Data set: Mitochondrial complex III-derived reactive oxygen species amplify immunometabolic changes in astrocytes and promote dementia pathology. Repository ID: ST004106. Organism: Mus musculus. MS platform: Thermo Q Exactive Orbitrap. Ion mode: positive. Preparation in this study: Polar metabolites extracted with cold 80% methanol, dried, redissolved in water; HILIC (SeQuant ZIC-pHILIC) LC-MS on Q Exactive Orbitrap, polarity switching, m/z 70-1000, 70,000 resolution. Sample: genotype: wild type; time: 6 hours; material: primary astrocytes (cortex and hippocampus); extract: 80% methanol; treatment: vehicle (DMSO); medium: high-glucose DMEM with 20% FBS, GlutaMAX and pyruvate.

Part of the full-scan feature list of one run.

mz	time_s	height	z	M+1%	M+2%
294.028	484	4.8e4	-	-	-
235.003	484	3.4e4	-	-	-
398.044	484	3.4e4	-	-	-
438.057	485	1.4e5	-	-	-
378.049	485	1.1e5	-	-	-
337.022	485	9.3e4	1	29	-
336.039	485	6.9e4	-	-	-
440.055	485	6.4e4	1	38	-
206.087	485	6.3e4	-	-	-
379.050	485	5.1e4	-	-	-
157.061	485	4.8e4	-	-	-
155.081	485	3.9e4	-	-	-
318.015	485	3.5e4	-	-	-
228.097	490	4.3e4	-	-	-
394.080	490	3.6e4	-	-	-
393.096	490	3.6e4	-	-	-
158.081	491	5.2e4	-	-	-
446.073	491	4.1e4	-	-	-
304.061	492	1.7e5	1	18	-
364.070	492	1.4e5	-	-	-
343.083	492	8.0e4	-	-	-
324.088	492	4.3e4	-	-	-
522.162	494	4.9e4	-	-	-
282.096	494	4.4e4	-	-	-
118.094	494	4.2e4	-	-	-
345.062	494	3.4e4	-	-	-
361.119	495	1.2e5	-	-	-
264.086	495	1.2e5	-	-	-
265.082	495	1.1e5	-	-	-
162.050	495	9.2e4	-	-	-
368.078	495	8.3e4	1	39	35
82.997	495	8.3e4	-	-	-
341.104	495	7.2e4	-	-	-
379.117	495	4.7e4	-	-	-
281.100	495	4.2e4	-	-	-
187.107	495	3.6e4	-	-	-
118.071	495	3.5e4	-	-	-
222.059	496	2.4e5	-	-	-
320.142	496	1.9e5	-	-	-
280.099	496	1.3e5	-	-	-
222.108	496	1.0e5	-	-	-
375.145	496	1.0e5	-	-	-
263.135	496	8.8e4	-	-	-
244.078	496	8.3e4	-	-	-
478.186	496	8.1e4	1	39	-
364.120	496	7.2e4	-	-	-
474.214	496	7.1e4	1	40	-
270.148	496	6.6e4	-	-	-
218.087	496	6.6e4	-	-	-
420.143	496	6.1e4	-	-	-
398.162	496	5.0e4	-	-	-
539.196	496	4.8e4	1	55	-
366.067	496	4.6e4	-	-	-
396.182	496	4.4e4	-	-	-
347.172	496	4.3e4	-	-	-
136.043	496	3.9e4	-	-	-
309.146	496	3.7e4	-	-	-
325.072	496	3.7e4	-	-	-
401.125	496	3.6e4	-	-	-
365.122	496	3.4e4	-	-	-
374.213	497	2.5e5	1	27	14
298.161	497	2.4e5	1	22	14
234.077	497	1.7e5	-	-	-
396.195	497	1.1e5	-	-	-
339.137	497	1.1e5	-	-	-
421.127	497	1.1e5	1	36	29
399.146	497	8.9e4	-	-	-
96.081	497	7.8e4	-	-	-
456.203	497	7.5e4	1	34	-
538.193	497	5.9e4	-	-	-
346.164	497	4.9e4	-	-	-
385.093	497	4.5e4	-	-	-
418.177	497	4.4e4	-	-	-
397.182	497	4.2e4	-	-	-
282.079	497	4.1e4	-	-	-
467.103	497	3.7e4	-	-	-
156.102	498	2.5e5	-	-	-
198.087	498	2.5e5	-	-	-
200.076	498	2.2e5	-	-	-
322.109	498	2.0e5	1	28	32
260.097	498	1.4e5	-	-	-
175.119	498	1.2e5	-	-	-
117.068	498	8.2e4	-	-	-
250.050	498	7.5e4	-	-	-
423.107	498	7.1e4	-	-	-
279.058	498	6.8e4	-	-	-
245.149	498	6.4e4	-	-	-
116.077	498	5.5e4	-	-	-
348.171	498	3.4e4	-	-	-
533.227	498	3.4e4	-	-	-
372.197	500	1.8e5	1	27	15
366.099	500	1.2e5	1	36	-
394.179	500	9.8e4	-	-	-
337.121	500	8.0e4	-	-	-
323.093	500	7.0e4	-	-	-
116.065	500	6.4e4	-	-	-
476.170	500	3.7e4	-	-	-
454.187	500	3.7e4	-	-	-
315.139	501	1.9e5	1	22	14
164.092	501	1.4e5	-	-	-
